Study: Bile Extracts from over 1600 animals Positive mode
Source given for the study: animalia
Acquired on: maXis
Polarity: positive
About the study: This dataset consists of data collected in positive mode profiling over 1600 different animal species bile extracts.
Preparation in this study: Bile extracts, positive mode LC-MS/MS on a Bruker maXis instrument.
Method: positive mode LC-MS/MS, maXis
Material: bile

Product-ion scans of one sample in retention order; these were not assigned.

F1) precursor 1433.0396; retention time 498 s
785.590 0.025
784.588 0.084
783.564 0.034
782.556 0.154
781.554 0.477
780.551 1.000
758.574 0.023
722.471 0.027
721.477 0.079
184.073 0.077

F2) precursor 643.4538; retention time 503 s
643.453 1.000
641.541 0.032
641.436 0.117
641.354 0.027
640.504 0.043
640.399 0.030
384.335 0.095
383.333 0.313
365.207 0.037
353.198 0.034
349.230 0.025
336.218 0.088
333.194 0.033
304.182 0.042
273.170 0.032
235.127 0.074
235.100 0.026
209.117 0.040

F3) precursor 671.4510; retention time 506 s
671.450 1.000
669.471 0.059
573.376 0.078
487.340 0.060
365.226 0.043
363.214 0.113
361.192 0.053
333.227 0.047
331.222 0.060
295.151 0.181
265.140 0.035
264.132 0.374
263.123 0.038
261.145 0.426
235.131 0.180
233.150 0.039
209.114 0.295
195.101 0.056

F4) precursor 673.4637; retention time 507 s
673.458 0.229
671.448 1.000
573.370 0.089
473.290 0.079
387.250 0.038
365.228 0.081
363.215 0.041
361.201 0.073
333.236 0.071
295.151 0.175
265.139 0.120
264.134 0.246
262.148 0.035
261.145 0.241
235.130 0.239
221.114 0.084
209.115 0.312
184.071 0.050

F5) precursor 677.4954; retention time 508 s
675.476 0.155
365.226 0.347
335.253 0.152
333.239 0.248
295.151 0.497
266.145 0.117
265.140 0.581
263.159 0.206
261.144 0.152
249.144 0.228
248.136 0.224
236.135 0.102
235.129 0.795
222.118 0.104
221.116 0.708
210.115 0.161
209.114 1.000
184.071 0.195

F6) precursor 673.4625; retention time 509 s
673.460 0.230
671.450 1.000
573.381 0.053
473.288 0.125
387.245 0.142
365.230 0.067
361.197 0.070
333.239 0.075
295.151 0.105
265.138 0.093
264.134 0.122
261.146 0.125
248.139 0.039
235.131 0.172
221.115 0.102
210.115 0.041
209.115 0.436
184.073 0.050

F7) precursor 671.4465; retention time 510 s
671.448 1.000
669.458 0.015
669.424 0.015
653.441 0.023
573.382 0.015
571.364 0.013
473.289 0.023
388.250 0.019
387.248 0.130
379.200 0.014
361.194 0.072
333.237 0.041
295.155 0.017
264.135 0.027
261.142 0.018
235.133 0.022
209.115 0.147
184.069 0.017

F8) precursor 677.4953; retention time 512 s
677.494 0.105
367.239 0.076
366.231 0.077
365.227 0.290
335.253 0.068
333.239 0.165
296.154 0.169
295.150 1.000
265.140 0.123
263.162 0.139
261.145 0.088
249.143 0.097
248.138 0.094
235.130 0.419
222.118 0.109
221.115 0.608
209.114 0.577
184.074 0.107

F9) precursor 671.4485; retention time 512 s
671.448 1.000
669.471 0.029
653.439 0.027
571.373 0.014
473.285 0.025
389.236 0.017
388.256 0.013
387.249 0.057
383.329 0.016
379.208 0.017
362.201 0.019
361.198 0.078
333.239 0.060
295.148 0.017
293.139 0.014
277.141 0.026
261.149 0.019
209.115 0.067

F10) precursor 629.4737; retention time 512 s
629.472 1.000
627.457 0.047
627.402 0.025
483.345 0.018
429.337 0.017
383.323 0.035
351.233 0.015
350.238 0.133
350.192 0.016
349.232 0.417
331.226 0.037
258.179 0.021
241.102 0.027
229.142 0.014
221.108 0.023
203.126 0.031
147.116 0.016
125.095 0.015

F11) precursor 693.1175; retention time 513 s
693.117 1.000
691.468 0.032
690.504 0.027
689.457 0.028
629.472 0.035
381.223 0.033
379.197 0.028
333.239 0.032
324.118 0.029
311.147 0.057
265.141 0.039
251.130 0.044
249.147 0.036
235.131 0.083
221.112 0.089
209.115 0.182
185.079 0.062
184.074 0.878

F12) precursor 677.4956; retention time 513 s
677.497 0.050
675.471 0.046
365.228 0.164
334.237 0.035
333.240 0.117
296.154 0.179
295.150 1.000
293.205 0.037
265.139 0.063
263.161 0.074
261.144 0.043
249.146 0.101
235.129 0.181
222.119 0.047
221.114 0.366
210.117 0.052
209.115 0.311
184.072 0.075

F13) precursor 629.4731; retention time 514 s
629.474 1.000
627.460 0.100
444.360 0.013
397.315 0.015
383.353 0.014
369.349 0.026
351.238 0.019
350.241 0.072
349.234 0.379
331.222 0.082
329.245 0.012
319.221 0.028
297.212 0.013
259.208 0.015
209.096 0.017
193.173 0.012
147.117 0.012
139.112 0.015

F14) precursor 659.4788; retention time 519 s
659.485 1.000
657.473 0.397
656.477 0.050
601.399 0.039
459.303 0.048
383.329 0.048
378.283 0.044
378.244 0.042
367.208 0.049
365.228 0.051
365.198 0.040
349.239 0.039
347.219 0.055
331.223 0.086
261.140 0.083
249.143 0.112
210.115 0.063
209.114 0.391

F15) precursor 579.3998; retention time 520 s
579.396 1.000
577.452 0.084
577.377 0.029
423.324 0.033
406.303 0.032
405.307 0.089
320.221 0.069
277.215 0.034
276.195 0.051
276.154 0.030
268.302 0.060
268.277 0.025
264.265 0.031
223.139 0.027
198.088 0.038
197.077 0.081
142.121 0.070
107.088 0.025

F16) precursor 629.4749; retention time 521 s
629.474 0.985
627.462 0.544
626.448 0.037
383.332 0.046
369.352 0.043
350.234 0.230
349.233 1.000
349.161 0.059
347.215 0.078
336.217 0.158
331.221 0.055
318.212 0.050
317.201 0.053
303.234 0.046
250.146 0.042
249.146 0.201
241.104 0.038
209.113 0.111

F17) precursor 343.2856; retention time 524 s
343.287 0.098
341.370 0.130
341.346 0.106
341.264 0.072
340.360 0.078
301.306 0.052
301.136 0.073
299.293 0.069
297.169 0.052
283.271 0.071
266.267 0.059
265.274 0.088
264.321 0.054
264.267 0.857
264.226 0.117
185.076 0.058
184.073 1.000
168.145 0.053

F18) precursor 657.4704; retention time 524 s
657.474 1.000
655.461 0.093
655.415 0.054
618.418 0.052
617.427 0.054
458.292 0.108
457.284 0.396
383.332 0.059
371.252 0.200
367.199 0.049
365.192 0.052
363.214 0.059
348.220 0.052
347.217 0.245
265.137 0.056
261.142 0.134
233.074 0.056
209.116 0.455

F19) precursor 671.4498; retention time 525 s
671.451 0.119
669.471 0.058
573.369 0.081
572.365 0.358
571.360 1.000
487.327 0.044
486.326 0.194
485.322 0.537
444.281 0.075
443.276 0.332
379.207 0.034
358.241 0.053
357.237 0.290
313.140 0.097
287.160 0.037
279.118 0.162
275.123 0.069
209.114 0.176

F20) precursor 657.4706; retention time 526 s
657.469 1.000
655.481 0.093
654.473 0.070
458.298 0.070
457.290 0.224
383.331 0.144
372.259 0.090
371.251 0.274
365.188 0.067
348.220 0.087
347.222 0.147
331.225 0.077
265.137 0.185
261.143 0.166
249.145 0.116
210.112 0.063
209.115 0.890
135.119 0.088

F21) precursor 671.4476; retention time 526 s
671.453 0.088
669.474 0.094
573.364 0.073
572.362 0.340
571.358 1.000
571.240 0.049
527.365 0.040
487.330 0.056
486.327 0.302
485.321 0.915
444.279 0.064
443.275 0.242
358.245 0.061
357.240 0.192
313.140 0.089
279.119 0.194
275.127 0.044
209.114 0.317

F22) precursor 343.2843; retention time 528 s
341.356 0.111
341.263 0.166
340.356 0.047
301.118 0.052
297.166 0.053
284.269 0.042
283.262 0.065
265.274 0.178
264.266 0.575
256.255 0.047
255.239 0.050
222.212 0.040
198.212 0.050
185.079 0.081
184.073 1.000
184.041 0.141
125.000 0.091

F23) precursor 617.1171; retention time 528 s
617.118 1.000
615.398 0.449
615.267 0.048
614.430 0.050
385.331 0.046
384.322 0.049
383.341 0.033
367.331 0.041
363.209 0.034
341.256 0.033
301.052 0.039
282.278 0.046
279.197 0.043
264.271 0.101
264.244 0.047
234.075 0.054
233.074 0.674
233.010 0.044

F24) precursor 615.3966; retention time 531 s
615.400 1.000
613.426 0.040
613.372 0.018
384.328 0.117
383.329 0.296
383.252 0.019
370.346 0.018
337.066 0.018
333.186 0.018
322.204 0.032
284.252 0.019
283.276 0.022
264.262 0.023
235.077 0.024
234.081 0.058
233.076 0.796
214.144 0.021
135.109 0.020

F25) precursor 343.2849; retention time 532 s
341.373 0.050
341.321 0.046
341.273 0.063
301.139 0.072
283.245 0.043
265.272 0.097
264.265 0.450
244.213 0.079
244.178 0.067
199.126 0.041
186.084 0.041
185.078 0.221
184.074 1.000
145.096 0.045
135.118 0.053
104.097 0.046
98.987 0.053
96.082 0.047

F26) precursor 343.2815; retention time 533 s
341.264 0.069
341.196 0.045
301.117 0.053
301.069 0.046
283.264 0.065
283.223 0.041
265.272 0.072
264.267 0.512
264.214 0.073
257.265 0.038
244.212 0.056
185.080 0.070
184.074 1.000
184.036 0.076
163.068 0.040
135.049 0.040
125.000 0.167
98.983 0.041

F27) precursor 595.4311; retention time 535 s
595.431 0.278
593.419 0.063
368.334 0.045
367.333 0.135
212.098 0.097
211.094 1.000
159.119 0.025

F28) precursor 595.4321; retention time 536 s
595.428 0.264
593.414 0.046
369.339 0.021
368.334 0.063
367.334 0.197
212.095 0.119
211.093 1.000
161.136 0.021
145.102 0.030
133.103 0.024

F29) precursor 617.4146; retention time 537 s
617.421 1.000
615.465 0.106
615.394 0.105
615.369 0.095
539.998 0.083
472.319 0.055
367.334 0.054
350.233 0.058
349.205 0.075
341.300 0.059
335.220 0.150
316.234 0.081
309.956 0.058
273.185 0.070
235.085 0.105
234.078 0.090
233.078 0.466
180.137 0.158

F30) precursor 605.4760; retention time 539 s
605.470 1.000
603.478 0.121
603.409 0.214
567.431 0.056
565.409 0.100
563.403 0.055
510.288 0.054
405.301 0.063
377.226 0.051
349.233 0.399
347.203 0.139
235.127 0.086
225.112 0.113
223.127 0.085
219.060 0.322
209.114 0.141
179.104 0.058
159.125 0.050

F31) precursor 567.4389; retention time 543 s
567.436 1.000
565.428 0.188
564.424 0.020
511.283 0.017
510.257 0.023
383.332 0.023
383.298 0.017
278.281 0.019
226.950 0.043
219.213 0.018
201.159 0.017
184.106 0.018
183.099 0.318
183.068 0.039
181.082 0.078
177.151 0.016
161.127 0.018
158.969 0.019

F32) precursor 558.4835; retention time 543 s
558.481 1.000
555.452 0.046
517.349 0.050
494.287 0.054
421.219 0.053
383.313 0.037
300.281 0.062
294.208 0.163
282.274 0.129
282.216 0.047
276.193 0.360
266.273 0.044
265.259 0.053
264.249 0.038
226.946 0.041
208.170 0.037
154.150 0.054
121.067 0.058

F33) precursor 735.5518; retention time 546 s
735.555 1.000
733.519 0.046
732.526 0.024
666.496 0.020
454.303 0.017
405.318 0.017
369.358 0.016
367.316 0.022
366.157 0.022
354.233 0.065
353.228 0.371
353.148 0.028
351.210 0.034
350.189 0.016
350.156 0.016
321.157 0.022
185.077 0.037
184.075 0.388

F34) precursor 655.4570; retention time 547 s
655.464 0.130
652.534 0.060
652.461 0.073
383.332 0.258
376.252 0.056
349.235 0.077
345.202 0.165
333.236 0.081
291.157 0.056
290.155 0.084
286.214 0.061
277.137 0.114
276.129 0.108
275.125 1.000
261.143 0.226
235.131 0.089
189.091 0.099
157.096 0.060

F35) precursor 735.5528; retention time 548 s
735.551 1.000
733.539 0.044
732.513 0.011
421.215 0.010
405.314 0.026
369.356 0.012
366.181 0.013
354.229 0.048
353.230 0.295
353.112 0.013
352.228 0.011
351.214 0.039
351.175 0.012
225.115 0.010
185.072 0.031
184.073 0.267
184.027 0.010
158.964 0.011

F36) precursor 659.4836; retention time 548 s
657.518 0.178
657.478 0.218
384.334 0.299
383.325 1.000
349.234 0.199
333.242 0.203
291.145 0.293
277.139 0.559
276.134 0.215
275.125 0.225
264.267 0.218
263.159 0.248
263.126 0.480
261.144 0.257
249.145 0.176
235.129 0.899
221.116 0.340
209.113 0.349

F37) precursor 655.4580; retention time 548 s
653.549 0.072
653.477 0.155
617.418 0.113
383.333 0.161
349.235 0.149
345.200 0.122
333.241 0.060
291.161 0.115
278.147 0.060
277.138 0.222
276.128 0.219
275.124 1.000
275.056 0.062
263.128 0.094
261.147 0.255
235.131 0.081
233.079 0.089
221.111 0.069

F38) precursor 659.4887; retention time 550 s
657.507 0.229
383.330 0.433
349.237 0.223
347.221 0.132
333.242 0.201
291.157 0.268
290.148 0.146
278.149 0.100
277.141 1.000
275.133 0.207
275.090 0.137
264.129 0.101
263.125 0.537
261.147 0.150
249.148 0.123
235.130 0.790
221.117 0.426
209.116 0.335

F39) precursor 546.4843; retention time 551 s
546.489 1.000
544.436 0.038
544.262 0.072
506.307 0.037
305.131 0.038
270.249 0.091
262.116 0.048
250.176 0.039
178.016 0.045
177.016 0.064

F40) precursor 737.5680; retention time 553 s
737.568 1.000
735.551 0.667
735.405 0.051
734.553 0.126
733.531 0.024
405.306 0.025
383.323 0.025
366.175 0.018
355.226 0.028
354.231 0.132
353.229 0.587
353.131 0.026
352.215 0.024
351.213 0.077
337.234 0.020
335.224 0.020
184.073 0.142
184.051 0.041

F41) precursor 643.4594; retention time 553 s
643.453 0.328
641.408 0.070
640.431 0.028
626.591 0.032
608.592 0.029
384.333 0.056
383.341 0.081
349.235 0.041
333.193 0.028
283.283 0.045
282.281 0.183
272.112 0.031
271.120 0.040
265.273 0.190
264.268 1.000
252.268 0.059
151.153 0.027
149.132 0.032

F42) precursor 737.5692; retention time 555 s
737.567 1.000
735.554 0.225
734.546 0.041
733.516 0.015
383.327 0.038
367.264 0.011
355.238 0.012
354.233 0.101
354.193 0.029
353.226 0.453
353.094 0.011
352.222 0.023
351.214 0.058
209.107 0.010
195.096 0.010
185.060 0.012
184.073 0.116
175.146 0.011

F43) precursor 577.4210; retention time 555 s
577.420 1.000
575.424 0.021
423.318 0.038
406.311 0.032
405.311 0.060
333.254 0.022
278.255 0.023
276.200 0.047
209.117 0.020
209.033 0.020
208.174 0.020
195.099 0.123
184.100 0.022
171.113 0.020

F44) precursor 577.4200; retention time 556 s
577.419 1.000
575.460 0.018
533.939 0.018
510.267 0.017
424.296 0.017
423.324 0.023
406.310 0.021
405.308 0.080
301.209 0.020
278.286 0.022
223.107 0.018
196.096 0.023
195.098 0.096
180.122 0.021
159.117 0.018
158.973 0.023
96.090 0.020
95.085 0.020

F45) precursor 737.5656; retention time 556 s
737.565 1.000
735.552 0.203
735.355 0.008
734.527 0.050
733.532 0.020
383.328 0.022
367.335 0.008
355.239 0.008
354.229 0.077
354.174 0.008
353.228 0.339
353.111 0.010
352.191 0.013
351.219 0.035
335.182 0.008
211.093 0.009
185.070 0.011
184.073 0.089

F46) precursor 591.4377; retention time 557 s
591.437 1.000
589.427 0.065
589.339 0.018
588.479 0.017
424.308 0.020
406.321 0.025
405.311 0.036
374.214 0.018
331.218 0.018
312.131 0.017
259.230 0.026
226.083 0.018
225.073 0.159
210.120 0.031
209.114 0.303
209.077 0.022
207.104 0.025
133.102 0.019

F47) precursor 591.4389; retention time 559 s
591.435 1.000
589.486 0.075
589.443 0.076
559.495 0.033
405.322 0.071
405.277 0.037
385.323 0.039
385.240 0.039
275.211 0.032
225.075 0.124
211.090 0.152
210.113 0.067
209.113 0.436
209.077 0.074
209.055 0.032
161.088 0.031
149.136 0.040
133.101 0.035

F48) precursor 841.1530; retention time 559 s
841.155 1.000
839.599 0.027
839.188 0.018
838.591 0.019
838.212 0.020
837.592 0.016
782.572 0.017
780.553 0.025
383.316 0.020
377.226 0.021
377.192 0.020
375.217 0.018
355.071 0.037
226.951 0.064
225.098 0.025
184.074 0.041
158.965 0.043
146.981 0.047

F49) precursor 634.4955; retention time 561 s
634.497 0.219
632.505 0.040
631.491 0.038
631.453 0.044
568.446 0.036
567.439 0.120
385.335 0.040
384.332 0.298
384.270 0.038
383.329 1.000
350.234 0.037
349.231 0.192
268.160 0.053
253.171 0.052
252.168 0.303
250.159 0.042
234.164 0.036
209.114 0.054

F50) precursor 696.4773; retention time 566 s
693.512 0.021
562.505 0.103
561.505 0.460
560.497 1.000
383.338 0.020

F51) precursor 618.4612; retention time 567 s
616.510 0.183
616.482 0.152
615.488 0.249
615.419 0.086
562.516 0.172
561.512 0.365
561.453 0.122
560.500 1.000
558.018 0.159
540.006 0.260
477.989 0.083
475.971 0.081
415.964 0.082
393.972 0.107
335.259 0.102
287.918 0.070
251.090 0.094
159.105 0.078

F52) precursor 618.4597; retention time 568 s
618.466 0.322
616.498 0.833
616.399 0.154
615.491 0.876
615.437 0.242
615.355 0.168
561.505 0.350
560.501 1.000
540.016 0.526
539.944 0.181
477.989 0.240
455.978 0.203
421.231 0.184
415.983 0.190
251.091 0.245
249.070 0.254
209.118 0.163
164.917 0.173

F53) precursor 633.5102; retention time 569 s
633.508 1.000
631.498 0.108
567.443 0.048
562.514 0.041
561.507 0.043
383.329 0.228
367.338 0.095
350.238 0.097
349.235 0.827
268.171 0.042
268.122 0.060
253.138 0.047
252.171 0.187
250.160 0.065
249.150 0.087
249.111 0.151
235.131 0.041
209.114 0.148

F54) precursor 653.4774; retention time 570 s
653.477 0.440
651.482 0.039
650.454 0.034
587.518 0.052
586.512 0.119
586.458 0.051
286.219 0.033
286.132 0.104
285.129 1.000
285.059 0.060
283.115 0.057
282.287 0.053
282.134 0.033
265.268 0.074
264.270 0.195
264.229 0.058
253.272 0.045
149.131 0.038

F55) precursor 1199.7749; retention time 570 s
1199.777 1.000
1197.758 0.072
922.596 0.011
921.568 0.010
732.400 0.011
730.290 0.012
620.277 0.010
619.307 0.010
597.500 0.012
391.160 0.008
347.188 0.008

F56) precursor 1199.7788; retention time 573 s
1199.780 1.000
1197.791 0.097
1197.734 0.114
801.422 0.030
794.589 0.031
792.570 0.029
783.589 0.035
780.548 0.031
756.538 0.037
733.409 0.026
726.571 0.063
726.537 0.053
725.582 0.026
575.764 0.029
546.285 0.035
479.255 0.041
362.945 0.034
216.927 0.030

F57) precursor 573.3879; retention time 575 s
573.392 0.259
571.494 0.030
571.452 0.021
369.332 0.029
206.046 0.110
205.044 1.000
161.135 0.042
147.118 0.042

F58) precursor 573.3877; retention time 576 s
573.384 0.145
571.497 0.025
570.475 0.024
458.362 0.025
369.358 0.021
333.244 0.021
331.217 0.026
298.272 0.021
206.051 0.070
206.024 0.021
205.188 0.033
205.044 1.000
121.104 0.023

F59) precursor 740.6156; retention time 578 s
738.573 0.194
737.570 0.487
737.465 0.052
736.544 0.053
674.629 0.169
674.443 0.046
673.624 0.516
673.556 0.143
673.447 0.101
672.626 1.000
672.489 0.088
672.367 0.038
369.215 0.083
354.237 0.081
353.227 0.053
305.094 0.078
200.949 0.066
184.069 0.114

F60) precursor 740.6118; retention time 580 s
738.570 0.247
738.419 0.028
737.573 0.307
737.391 0.031
674.632 0.088
674.491 0.024
673.630 0.335
673.466 0.046
672.628 1.000
671.433 0.023
369.220 0.142
353.213 0.052
305.108 0.030
226.948 0.023
186.079 0.022
184.079 0.094
167.056 0.029
163.144 0.027

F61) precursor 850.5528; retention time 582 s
847.656 0.125
784.560 0.175
783.573 0.399
783.504 0.145
782.570 1.000
781.542 0.140
780.548 0.260
724.492 0.171
723.500 0.443
723.414 0.131
600.504 0.198
599.497 0.483
597.492 0.149
577.524 0.262
510.277 0.121
226.947 0.180
158.962 0.121
146.978 0.763

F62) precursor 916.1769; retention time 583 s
916.177 1.000
914.665 0.071
783.561 0.132
782.570 0.350
782.467 0.076
781.547 0.068
780.549 0.194
723.489 0.180
721.491 0.096
657.426 0.110
599.493 0.126
599.447 0.095
599.385 0.073
597.493 0.067
578.515 0.092
577.488 0.091
226.941 0.115
146.978 0.239

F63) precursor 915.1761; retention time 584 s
915.176 1.000
913.615 0.060
783.547 0.087
782.557 0.221
780.553 0.127
756.588 0.045
724.497 0.069
723.501 0.187
721.489 0.052
657.454 0.087
600.481 0.043
599.506 0.052
597.477 0.087
577.481 0.046
421.233 0.049
164.996 0.059
158.962 0.060
146.982 0.093

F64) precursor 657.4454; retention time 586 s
657.447 0.319
655.547 0.028
588.394 0.036
587.399 0.052
369.353 0.025
291.109 0.036
290.149 0.028
290.101 0.143
289.100 1.000
271.088 0.044
245.112 0.024
243.211 0.026
219.060 0.053
161.135 0.062
149.135 0.031
147.117 0.064
135.118 0.026
109.102 0.025

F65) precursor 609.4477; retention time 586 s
609.450 0.323
607.456 0.132
421.230 0.051
355.061 0.059
331.229 0.273
285.009 0.043
283.263 0.204
243.056 0.056
242.105 0.078
241.102 1.000
240.123 0.079
239.094 0.186
201.174 0.049
200.952 0.064
195.097 0.109
147.110 0.093
135.003 0.078
95.077 0.043

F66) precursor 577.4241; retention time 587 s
577.423 0.249
510.272 0.035
325.208 0.023
210.083 0.123
210.051 0.022
209.079 1.000
209.014 0.030
205.049 0.031

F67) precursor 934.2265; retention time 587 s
934.222 0.159
932.223 0.711
931.662 0.021
931.223 1.000
931.004 0.027
930.945 0.025
930.230 0.491
929.236 0.029
216.921 0.038

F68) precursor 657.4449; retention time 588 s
657.447 0.207
654.526 0.045
589.399 0.065
588.399 0.248
587.405 0.899
587.297 0.045
587.236 0.048
421.236 0.049
369.343 0.065
290.104 0.143
289.100 0.872
220.063 0.096
219.060 1.000
218.995 0.047
193.200 0.045
175.141 0.048
161.136 0.099
147.112 0.047

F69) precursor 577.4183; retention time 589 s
577.420 0.188
511.284 0.025
510.267 0.033
325.209 0.137
210.077 0.071
209.077 1.000
209.036 0.056

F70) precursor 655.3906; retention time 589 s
653.516 0.032
653.454 0.038
589.406 0.073
588.410 0.275
587.408 0.647
587.301 0.041
369.351 0.050
311.288 0.032
289.102 0.209
284.290 0.037
265.264 0.061
220.068 0.071
219.060 1.000
216.920 0.035
195.095 0.032
161.131 0.039
147.114 0.059
105.058 0.041

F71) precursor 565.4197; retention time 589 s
563.381 0.050
495.294 0.064
494.281 0.060
369.350 0.070
282.281 0.070
264.260 0.044
226.951 0.072
198.085 0.090
197.076 1.000
197.033 0.072
196.094 0.681
196.046 0.038
161.136 0.132
158.962 0.076
147.114 0.042
122.112 0.040
121.090 0.042
104.106 0.038

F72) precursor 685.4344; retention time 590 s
685.434 1.000
685.144 0.006

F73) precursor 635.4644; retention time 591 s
635.465 0.338
633.484 0.033
633.439 0.030
367.337 0.026
311.291 0.100
311.257 0.022
283.261 0.135
269.128 0.023
268.124 0.148
267.121 1.000
265.103 0.053
226.952 0.036
158.962 0.034

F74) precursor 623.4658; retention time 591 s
621.872 0.066
587.399 0.161
557.989 0.104
539.996 0.162
539.948 0.127
477.988 0.087
475.984 0.076
455.980 0.074
421.232 0.093
393.962 0.066
331.955 0.116
256.124 0.130
255.121 1.000
255.060 0.117
254.135 0.084
254.115 0.079
219.062 0.250
219.032 0.067
